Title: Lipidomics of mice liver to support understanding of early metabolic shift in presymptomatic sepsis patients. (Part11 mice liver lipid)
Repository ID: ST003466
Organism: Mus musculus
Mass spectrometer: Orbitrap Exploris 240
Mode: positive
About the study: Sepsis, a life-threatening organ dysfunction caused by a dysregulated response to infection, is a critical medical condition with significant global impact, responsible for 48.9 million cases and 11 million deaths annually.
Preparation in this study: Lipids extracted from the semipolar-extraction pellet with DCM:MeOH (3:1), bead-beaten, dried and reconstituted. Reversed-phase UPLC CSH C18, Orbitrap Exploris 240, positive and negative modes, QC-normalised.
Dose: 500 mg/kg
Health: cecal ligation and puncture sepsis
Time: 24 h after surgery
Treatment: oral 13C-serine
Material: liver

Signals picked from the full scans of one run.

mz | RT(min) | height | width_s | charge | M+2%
768.554 | 9.69 | 1.2e6 | 10 | 1 | -
901.575 | 9.69 | 7.6e5 | 11 | - | -
1226.880 | 9.69 | 7.5e5 | 10 | - | -
821.048 | 9.70 | 1.3e6 | 9 | - | -
1260.878 | 9.70 | 8.9e5 | 10 | - | -
202.898 | 9.70 | 5.0e5 | 11 | - | -
822.594 | 9.71 | 1.1e6 | 10 | - | -
425.280 | 9.71 | 8.0e5 | 10 | - | -
832.045 | 9.71 | 6.9e5 | 9 | - | -
1234.372 | 9.71 | 6.8e5 | 5 | 1 | -
489.757 | 9.71 | 4.5e5 | 7 | - | -
895.558 | 9.72 | 8.2e5 | 14 | - | -
202.904 | 9.72 | 6.8e5 | 9 | - | -
1225.352 | 9.72 | 6.3e5 | 8 | 2 | -
807.571 | 9.72 | 5.9e5 | 14 | - | -
866.644 | 9.72 | 5.6e5 | 10 | - | -
967.566 | 9.72 | 4.7e5 | 15 | - | -
1373.104 | 9.72 | 4.0e5 | 7 | - | -
811.732 | 9.73 | 1.1e6 | 10 | - | -
1228.856 | 9.73 | 8.2e5 | 7 | 2 | -
831.505 | 9.73 | 6.6e5 | 10 | - | -
770.605 | 9.73 | 6.2e5 | 12 | - | -
227.451 | 9.73 | 4.8e5 | 11 | - | -
1238.383 | 9.73 | 3.7e5 | 5 | - | -
830.579 | 9.74 | 1.0e6 | 9 | - | -
1227.387 | 9.74 | 8.6e5 | 8 | - | -
202.647 | 9.74 | 6.4e5 | 10 | - | -
1237.348 | 9.74 | 6.1e5 | 7 | - | -
884.690 | 9.74 | 5.6e5 | 7 | - | -
1227.893 | 9.74 | 4.5e5 | 7 | - | -
900.571 | 9.75 | 1.3e6 | 14 | - | -
424.778 | 9.75 | 1.1e6 | 12 | - | -
1261.379 | 9.75 | 1.1e6 | 13 | - | -
806.570 | 9.75 | 8.0e5 | 28 | - | -
1216.823 | 9.75 | 6.6e5 | 4 | - | -
810.097 | 9.75 | 4.1e5 | 5 | - | -
865.641 | 9.76 | 1.2e6 | 9 | - | -
830.503 | 9.76 | 1.0e6 | 12 | - | -
824.555 | 9.76 | 1.0e6 | 11 | - | -
821.549 | 9.76 | 6.7e5 | 9 | - | -
833.638 | 9.76 | 4.2e5 | 7 | - | -
790.612 | 9.77 | 9.0e5 | 11 | - | -
876.503 | 9.77 | 5.8e5 | 7 | - | -
883.688 | 9.77 | 5.5e5 | 10 | - | -
892.543 | 9.77 | 5.1e5 | 10 | - | -
868.657 | 9.77 | 4.3e5 | 9 | - | -
917.556 | 9.78 | 6.8e5 | 16 | - | -
832.504 | 9.78 | 4.1e5 | 5 | - | -
966.560 | 9.80 | 9.4e5 | 15 | - | -
834.219 | 9.80 | 9.2e5 | 9 | - | -
898.182 | 9.80 | 5.3e5 | 7 | - | -
962.538 | 9.80 | 4.7e5 | 10 | - | -
860.607 | 9.80 | 4.6e5 | 6 | - | -
968.563 | 9.80 | 4.4e5 | 5 | - | -
890.538 | 9.81 | 6.2e5 | 12 | - | -
994.559 | 9.81 | 5.9e5 | 14 | - | -
878.578 | 9.81 | 2.5e5 | 6 | - | -
825.558 | 9.82 | 3.4e5 | 7 | - | -
1044.543 | 9.82 | 2.4e5 | 3 | - | -
440.358 | 9.82 | 1.9e5 | 14 | - | -
922.217 | 9.83 | 5.7e5 | 8 | 1 | -
837.216 | 9.83 | 4.1e5 | 7 | 1 | -
835.222 | 9.84 | 8.0e5 | 8 | - | -
874.570 | 9.84 | 4.3e5 | 7 | 1 | 72
950.246 | 9.84 | 2.7e5 | 6 | - | -
856.585 | 9.84 | 2.4e5 | 3 | - | -
916.548 | 9.84 | 2.1e5 | 3 | - | -
804.488 | 9.84 | 1.7e5 | 10 | - | -
553.407 | 9.84 | 1.4e5 | 5 | - | -
969.566 | 9.85 | 1.8e5 | 3 | - | -
335.279 | 9.85 | 1.3e5 | 6 | - | -
938.230 | 9.86 | 2.1e5 | 5 | - | -
236.168 | 9.86 | 2.0e5 | 12 | - | -
387.214 | 9.86 | 1.2e5 | 5 | - | -
924.219 | 9.87 | 4.8e5 | 8 | - | -
371.240 | 9.87 | 4.8e5 | 9 | 1 | -
952.248 | 9.87 | 2.1e5 | 3 | - | -
920.565 | 9.87 | 1.7e5 | 5 | - | -
917.117 | 9.87 | 1.6e5 | 5 | - | -
700.427 | 9.87 | 1.3e5 | 5 | - | -
212.143 | 9.87 | 1.2e5 | 10 | - | -
491.309 | 9.87 | 1.2e5 | 5 | - | -
232.928 | 9.88 | 1.4e5 | 11 | - | -
603.439 | 9.89 | 2.6e5 | 5 | - | -
587.464 | 9.89 | 2.2e5 | 7 | 1 | -
222.113 | 9.89 | 1.7e5 | 12 | - | -
220.935 | 9.89 | 1.4e5 | 11 | - | -
582.509 | 9.90 | 1.6e5 | 9 | - | -
926.218 | 9.90 | 1.5e5 | 5 | - | -
418.880 | 9.93 | 1.3e5 | 9 | - | -
288.922 | 9.96 | 3.0e5 | 11 | - | -
282.905 | 9.97 | 3.0e5 | 11 | - | -
350.893 | 9.97 | 2.1e5 | 11 | - | -
733.621 | 10.00 | 1.5e5 | 3 | - | -
709.514 | 10.02 | 7.1e5 | 4 | - | -
849.620 | 10.02 | 6.8e5 | 10 | - | -
722.528 | 10.02 | 4.0e5 | 9 | - | -
701.409 | 10.02 | 2.3e5 | 3 | - | -
371.101 | 10.02 | 1.8e5 | 13 | - | -
245.100 | 10.02 | 1.3e5 | 11 | - | -
862.633 | 10.04 | 4.4e5 | 7 | - | -
867.544 | 10.04 | 3.8e5 | 3 | - | -
432.280 | 10.04 | 2.4e5 | 3 | - | -
861.526 | 10.04 | 2.1e5 | 4 | - | -
842.083 | 10.05 | 4.7e5 | 5 | - | -
1006.527 | 10.05 | 4.7e5 | 4 | - | -
477.756 | 10.05 | 3.7e5 | 3 | - | -
848.615 | 10.06 | 1.1e6 | 10 | - | -
794.606 | 10.06 | 1.0e6 | 8 | 1 | -
845.653 | 10.06 | 4.7e5 | 4 | - | -
878.580 | 10.06 | 3.7e5 | 5 | - | -
875.573 | 10.06 | 3.1e5 | 4 | - | -
942.560 | 10.07 | 1.3e6 | 15 | - | -
938.538 | 10.07 | 9.9e5 | 17 | - | -
1263.353 | 10.07 | 7.5e5 | 8 | - | -
807.076 | 10.07 | 7.3e5 | 12 | - | -
1000.514 | 10.07 | 5.4e5 | 5 | - | -
866.543 | 10.08 | 8.4e5 | 16 | - | -
944.565 | 10.08 | 6.6e5 | 4 | - | -
854.575 | 10.08 | 6.6e5 | 12 | - | -
1239.871 | 10.09 | 1.2e6 | 9 | - | -
1226.880 | 10.09 | 9.6e5 | 7 | - | -
1227.851 | 10.09 | 6.1e5 | 5 | - | -
848.558 | 10.09 | 5.9e5 | 10 | - | -
1233.365 | 10.10 | 1.3e6 | 9 | - | -
1241.355 | 10.10 | 9.2e5 | 9 | - | -
1248.875 | 10.10 | 9.1e5 | 3 | 2 | -
786.424 | 10.10 | 9.0e5 | 12 | - | -
841.579 | 10.10 | 8.3e5 | 10 | - | -
818.607 | 10.11 | 1.3e6 | 8 | 1 | -
1192.389 | 10.11 | 1.1e6 | 9 | - | -
807.579 | 10.11 | 8.6e5 | 9 | - | -
1264.355 | 10.11 | 8.2e5 | 6 | - | -
748.587 | 10.11 | 7.1e5 | 7 | - | -
835.555 | 10.11 | 6.8e5 | 11 | - | -
860.522 | 10.11 | 5.4e5 | 9 | - | -
832.082 | 10.11 | 5.2e5 | 6 | - | -
985.233 | 10.12 | 7.2e5 | 9 | - | -
874.068 | 10.12 | 4.7e5 | 12 | 2 | -
1240.862 | 10.14 | 1.1e6 | 11 | - | -
720.545 | 10.14 | 9.8e5 | 13 | - | -
1248.367 | 10.14 | 9.5e5 | 5 | - | -
873.561 | 10.14 | 9.5e5 | 12 | 1 | -
984.232 | 10.14 | 6.9e5 | 7 | - | -
477.755 | 10.14 | 6.4e5 | 7 | - | -
939.542 | 10.14 | 6.3e5 | 15 | - | -
1233.870 | 10.15 | 6.9e5 | 11 | 2 | -
844.652 | 10.15 | 6.8e5 | 16 | - | -
855.574 | 10.15 | 6.1e5 | 12 | - | -
1266.357 | 10.15 | 5.9e5 | 9 | - | -
1215.391 | 10.15 | 5.6e5 | 7 | - | -
859.692 | 10.16 | 8.9e5 | 10 | 1 | -
1263.854 | 10.16 | 8.8e5 | 9 | - | -
1240.360 | 10.17 | 1.3e6 | 5 | - | -
944.564 | 10.17 | 7.9e5 | 6 | - | -
227.448 | 10.17 | 5.9e5 | 9 | - | -
827.562 | 10.18 | 8.8e5 | 13 | - | -
907.555 | 10.18 | 7.9e5 | 12 | - | -
943.564 | 10.18 | 7.4e5 | 16 | - | -
906.548 | 10.19 | 8.2e5 | 14 | - | -
833.586 | 10.19 | 4.0e5 | 3 | - | -
659.545 | 10.20 | 8.5e5 | 11 | - | -
227.451 | 10.20 | 3.2e5 | 4 | - | -
868.545 | 10.21 | 5.0e5 | 7 | - | -
1020.539 | 10.21 | 4.5e5 | 4 | - | -
242.121 | 10.21 | 2.8e5 | 9 | - | -
970.556 | 10.22 | 9.5e5 | 15 | 1 | -
892.544 | 10.22 | 6.1e5 | 14 | - | -
842.082 | 10.22 | 5.0e5 | 3 | - | -
850.572 | 10.22 | 5.0e5 | 5 | - | -
893.558 | 10.23 | 8.0e5 | 16 | - | -
928.528 | 10.25 | 3.0e5 | 6 | - | -
344.228 | 10.28 | 1.4e5 | 11 | - | -
756.552 | 10.28 | 1.2e5 | 3 | - | -
679.471 | 10.29 | 1.0e6 | 11 | - | -
686.572 | 10.29 | 6.8e5 | 7 | 1 | -
1044.201 | 10.29 | 5.0e5 | 12 | 1 | 95
214.918 | 10.29 | 2.6e5 | 13 | - | -
896.566 | 10.29 | 1.7e5 | 3 | - | -
535.335 | 10.29 | 1.5e5 | 3 | - | -
663.496 | 10.30 | 1.1e6 | 11 | 1 | -
232.928 | 10.30 | 1.3e5 | 7 | - | -
288.922 | 10.31 | 2.4e5 | 13 | - | -
368.425 | 10.31 | 1.3e5 | 8 | - | -
700.588 | 10.32 | 2.5e5 | 9 | - | -
350.893 | 10.34 | 2.2e5 | 7 | - | -
665.501 | 10.34 | 2.0e5 | 10 | - | -
514.394 | 10.34 | 1.5e5 | 9 | - | -
228.105 | 10.37 | 2.1e5 | 12 | - | -
558.422 | 10.37 | 1.2e5 | 9 | - | -
653.453 | 10.38 | 2.6e5 | 5 | - | -
710.394 | 10.38 | 1.4e5 | 4 | - | -
637.481 | 10.39 | 3.0e5 | 6 | 1 | -
424.363 | 10.39 | 1.5e5 | 13 | - | -
394.316 | 10.39 | 1.2e5 | 9 | - | -
227.175 | 10.39 | 1.2e5 | 12 | - | -
864.460 | 10.40 | 1.5e5 | 6 | - | -
862.250 | 10.41 | 9.1e5 | 10 | 1 | 74
629.455 | 10.41 | 4.8e5 | 14 | 1 | -
832.581 | 10.41 | 4.2e5 | 13 | - | -
870.600 | 10.41 | 3.9e5 | 10 | 1 | -
942.477 | 10.41 | 3.0e5 | 6 | 1 | -
876.265 | 10.41 | 3.0e5 | 12 | 1 | 58
632.525 | 10.41 | 2.7e5 | 8 | - | -
283.175 | 10.41 | 2.0e5 | 13 | - | -
812.518 | 10.42 | 1.3e6 | 16 | - | -
797.054 | 10.42 | 2.9e5 | 10 | - | -
387.215 | 10.42 | 2.0e5 | 7 | - | -
843.477 | 10.42 | 1.7e5 | 3 | - | -
777.252 | 10.43 | 5.9e5 | 9 | 1 | -
508.582 | 10.43 | 2.3e5 | 7 | - | -
817.191 | 10.44 | 6.1e5 | 10 | 1 | -
613.481 | 10.44 | 4.6e5 | 16 | - | -
820.193 | 10.44 | 3.7e5 | 3 | - | -
1202.270 | 10.44 | 2.8e5 | 10 | - | -
636.556 | 10.44 | 2.5e5 | 5 | - | -
355.070 | 10.44 | 2.3e5 | 11 | - | -
874.486 | 10.45 | 1.1e6 | 16 | - | -
614.485 | 10.45 | 3.2e5 | 27 | - | -
837.530 | 10.45 | 2.3e5 | 4 | - | -
540.447 | 10.45 | 2.0e5 | 6 | - | -
338.342 | 10.45 | 1.7e5 | 9 | - | -
1193.281 | 10.46 | 4.3e5 | 6 | 2 | -
331.248 | 10.46 | 3.7e5 | 16 | - | -
814.525 | 10.46 | 3.6e5 | 6 | - | -
838.524 | 10.46 | 3.1e5 | 16 | - | -
809.515 | 10.46 | 3.0e5 | 11 | - | -
734.571 | 10.46 | 2.6e5 | 5 | - | -
528.411 | 10.46 | 2.1e5 | 8 | - | -
718.575 | 10.47 | 1.2e6 | 9 | 1 | -
608.526 | 10.47 | 1.2e6 | 8 | - | -
1005.286 | 10.47 | 9.4e5 | 8 | - | -
853.507 | 10.47 | 8.5e5 | 14 | 1 | -
745.621 | 10.47 | 6.0e5 | 8 | 1 | -
936.459 | 10.47 | 4.7e5 | 16 | 1 | -
1184.302 | 10.47 | 3.8e5 | 10 | - | -
1190.780 | 10.47 | 3.8e5 | 5 | - | -
828.492 | 10.47 | 2.3e5 | 15 | - | -
627.533 | 10.49 | 1.2e6 | 8 | 1 | -
1183.797 | 10.49 | 6.2e5 | 8 | - | -
227.450 | 10.49 | 2.7e5 | 4 | - | -
1201.269 | 10.49 | 2.5e5 | 6 | - | -
785.588 | 10.49 | 2.4e5 | 10 | - | -
818.604 | 10.49 | 2.4e5 | 10 | - | -
1171.300 | 10.50 | 8.5e5 | 8 | 2 | -
1164.310 | 10.50 | 5.0e5 | 5 | - | -
684.557 | 10.50 | 3.8e5 | 6 | - | -
1019.215 | 10.50 | 3.0e5 | 13 | - | -
396.332 | 10.50 | 2.5e5 | 4 | - | -
203.086 | 10.51 | 1.1e6 | 10 | - | -
1040.331 | 10.51 | 8.4e5 | 12 | 1 | 77
609.528 | 10.51 | 5.3e5 | 9 | - | -
964.251 | 10.51 | 3.5e5 | 8 | - | -
963.253 | 10.51 | 2.7e5 | 7 | - | -
258.098 | 10.51 | 2.4e5 | 53 | - | -
782.567 | 10.52 | 1.3e6 | 10 | 1 | -
806.566 | 10.52 | 1.2e6 | 5 | 1 | -
784.583 | 10.52 | 8.5e5 | 8 | - | -
1006.282 | 10.52 | 4.1e5 | 7 | - | -
836.529 | 10.52 | 3.5e5 | 15 | - | -
738.593 | 10.52 | 2.8e5 | 5 | - | -
359.029 | 10.52 | 2.3e5 | 10 | - | -
299.062 | 10.52 | 1.9e5 | 14 | - | -
338.342 | 10.52 | 1.9e5 | 7 | - | -
1182.293 | 10.53 | 7.2e5 | 7 | 2 | -
1430.999 | 10.53 | 6.1e5 | 8 | 1 | -
875.493 | 10.53 | 5.5e5 | 18 | - | -
203.081 | 10.53 | 5.2e5 | 7 | - | -
827.629 | 10.53 | 4.2e5 | 11 | - | -
848.511 | 10.53 | 3.6e5 | 14 | - | -
1044.333 | 10.53 | 3.2e5 | 6 | - | -
867.471 | 10.53 | 2.8e5 | 10 | - | -
227.449 | 10.53 | 2.2e5 | 6 | - | -
748.586 | 10.54 | 1.1e6 | 10 | 1 | -
1342.926 | 10.54 | 9.9e5 | 7 | 1 | 54
1059.348 | 10.54 | 4.7e5 | 9 | - | -
833.587 | 10.54 | 3.9e5 | 12 | - | -
740.557 | 10.54 | 3.5e5 | 13 | - | -
523.450 | 10.54 | 2.9e5 | 5 | - | -
738.506 | 10.54 | 2.7e5 | 7 | - | -
694.497 | 10.55 | 8.0e5 | 9 | 1 | -
797.579 | 10.55 | 3.3e5 | 9 | - | -
371.101 | 10.55 | 2.3e5 | 10 | - | -
813.521 | 10.56 | 6.8e5 | 18 | - | -
721.506 | 10.56 | 4.0e5 | 12 | - | -
746.559 | 10.56 | 3.5e5 | 13 | - | -
942.477 | 10.56 | 3.3e5 | 10 | 1 | -
842.475 | 10.56 | 3.2e5 | 17 | - | -
849.509 | 10.56 | 2.1e5 | 6 | - | -
937.461 | 10.56 | 1.9e5 | 7 | - | -
388.254 | 10.56 | 1.4e5 | 39 | - | -
736.456 | 10.57 | 3.6e5 | 5 | - | -
1021.216 | 10.57 | 3.1e5 | 12 | - | -
876.496 | 10.57 | 2.3e5 | 6 | - | -
1402.001 | 10.57 | 2.2e5 | 5 | - | -
716.437 | 10.58 | 1.7e5 | 3 | - | -
214.089 | 10.58 | 1.4e5 | 19 | - | -
820.621 | 10.59 | 5.9e5 | 15 | 1 | -
236.168 | 10.59 | 3.1e5 | 22 | - | -
1370.956 | 10.59 | 3.0e5 | 4 | - | -
537.535 | 10.59 | 2.3e5 | 9 | - | -
824.474 | 10.59 | 1.4e5 | 5 | - | -
371.240 | 10.61 | 8.1e5 | 9 | - | -
816.549 | 10.61 | 3.5e5 | 8 | 1 | -
222.112 | 10.61 | 2.1e5 | 147 | - | -
499.314 | 10.61 | 1.6e5 | 3 | - | -
553.407 | 10.62 | 1.7e5 | 5 | - | -
403.754 | 10.62 | 1.4e5 | 4 | - | -
540.452 | 10.63 | 3.3e5 | 9 | 1 | -
245.100 | 10.63 | 1.5e5 | 46 | - | -
557.348 | 10.63 | 1.5e5 | 3 | - | -
562.518 | 10.64 | 3.4e5 | 10 | 1 | 26
610.625 | 10.64 | 1.3e5 | 9 | - | -
540.535 | 10.68 | 6.7e5 | 11 | - | -
984.236 | 10.71 | 4.4e5 | 10 | 1 | 82
541.538 | 10.72 | 3.6e5 | 12 | 1 | 18
824.615 | 10.81 | 5.1e5 | 20 | 1 | 18
214.918 | 10.83 | 2.7e5 | 150 | - | -
862.631 | 10.86 | 2.8e5 | 16 | 1 | -
690.603 | 10.87 | 2.1e5 | 10 | - | -
822.637 | 10.90 | 4.5e5 | 12 | 1 | -
782.504 | 10.90 | 3.2e5 | 11 | - | -
617.514 | 10.90 | 1.8e5 | 11 | 1 | -
912.456 | 10.90 | 1.7e5 | 11 | 1 | -
661.553 | 10.90 | 1.2e5 | 10 | - | -
676.589 | 10.91 | 8.9e5 | 9 | 1 | 13
828.506 | 10.91 | 5.0e5 | 13 | - | -
834.220 | 10.91 | 3.4e5 | 11 | - | -
835.220 | 10.91 | 3.0e5 | 10 | 1 | 36
1256.002 | 10.91 | 2.6e5 | 6 | 1 | 42
553.408 | 10.91 | 1.5e5 | 11 | - | -
629.454 | 10.91 | 1.2e5 | 8 | - | -
835.601 | 10.92 | 9.0e5 | 11 | - | -
788.518 | 10.92 | 5.4e5 | 12 | - | -
850.489 | 10.92 | 4.5e5 | 12 | - | -
858.597 | 10.92 | 2.7e5 | 9 | 1 | 25
1488.100 | 10.92 | 2.6e5 | 9 | - | -
816.630 | 10.92 | 2.4e5 | 11 | - | -
783.508 | 10.93 | 2.0e5 | 9 | 1 | -
675.567 | 10.93 | 2.0e5 | 9 | - | -
1046.202 | 10.93 | 1.9e5 | 26 | - | -
603.536 | 10.93 | 1.2e5 | 11 | - | -
387.215 | 10.93 | 1.2e5 | 11 | - | -
817.644 | 10.94 | 2.7e5 | 10 | 1 | -
829.509 | 10.95 | 2.7e5 | 11 | 1 | -
1489.101 | 10.95 | 2.4e5 | 8 | 1 | -
1044.204 | 10.95 | 2.4e5 | 23 | - | -
804.492 | 10.95 | 2.3e5 | 19 | 1 | -
818.478 | 10.95 | 1.2e5 | 12 | - | -
794.607 | 10.96 | 6.4e5 | 10 | 1 | -
371.240 | 10.96 | 6.3e5 | 13 | 1 | -
850.571 | 10.96 | 3.5e5 | 8 | 1 | 20
789.522 | 10.96 | 2.7e5 | 13 | - | -
851.490 | 10.96 | 2.4e5 | 12 | - | -
918.473 | 10.96 | 2.0e5 | 11 | - | -
896.569 | 10.96 | 1.8e5 | 12 | 1 | -
777.611 | 10.97 | 1.6e5 | 11 | - | -
772.575 | 11.01 | 1.8e5 | 15 | - | -
752.559 | 11.02 | 9.5e5 | 11 | 1 | -
776.560 | 11.03 | 1.2e6 | 11 | 1 | -
670.188 | 11.11 | 1.2e5 | 11 | 1 | 47
1047.203 | 11.14 | 1.3e5 | 26 | - | -
1045.205 | 11.16 | 2.1e5 | 25 | - | -
806.569 | 11.21 | 4.5e5 | 12 | 1 | -
800.617 | 11.24 | 1.1e6 | 18 | 1 | -
540.452 | 11.28 | 2.3e5 | 15 | 1 | -
778.577 | 11.33 | 2.0e5 | 17 | 1 | 20
834.220 | 11.39 | 1.1e6 | 11 | 1 | 67
862.252 | 11.40 | 1.8e5 | 9 | 1 | 70
837.219 | 11.42 | 4.0e5 | 11 | 1 | -
712.289 | 11.45 | 1.3e5 | 10 | - | -
862.633 | 11.54 | 1.7e5 | 15 | 1 | -
796.622 | 11.55 | 5.5e5 | 15 | 1 | -
784.578 | 11.55 | 1.5e5 | 16 | - | -
772.621 | 11.56 | 1.8e5 | 17 | 1 | -
714.603 | 11.57 | 1.8e5 | 11 | 1 | -
700.588 | 11.59 | 5.4e5 | 10 | 1 | 15
686.572 | 11.60 | 1.3e6 | 9 | 1 | 16
782.569 | 11.60 | 5.9e5 | 15 | 1 | -
702.542 | 11.68 | 1.3e5 | 17 | - | -
822.597 | 11.71 | 1.5e5 | 11 | 1 | -
794.569 | 11.75 | 5.7e5 | 12 | 1 | 25
1044.203 | 11.78 | 1.5e5 | 17 | 1 | 96
712.588 | 11.79 | 3.0e5 | 15 | 1 | -
705.486 | 11.80 | 4.9e5 | 13 | 1 | 22
792.551 | 11.80 | 1.8e5 | 12 | 1 | -
689.512 | 11.83 | 5.8e5 | 15 | 1 | 16
684.556 | 11.84 | 8.0e5 | 14 | 1 | -
726.603 | 11.90 | 1.2e5 | 13 | 1 | -
760.583 | 11.91 | 1.3e6 | 2 | 1 | -
806.569 | 11.91 | 1.2e6 | 2 | - | -
782.570 | 11.91 | 1.1e6 | 3 | 1 | -
810.601 | 11.91 | 9.9e5 | 3 | 1 | -
834.600 | 11.91 | 7.3e5 | 2 | 1 | 28
784.583 | 11.91 | 5.6e5 | 2 | 1 | -
768.554 | 11.91 | 5.0e5 | 3 | 1 | -
808.583 | 11.91 | 4.3e5 | 2 | 1 | -
774.538 | 11.94 | 1.2e5 | 11 | 1 | -
752.559 | 11.95 | 1.2e6 | 13 | 1 | -
762.646 | 12.00 | 1.2e5 | 13 | - | -
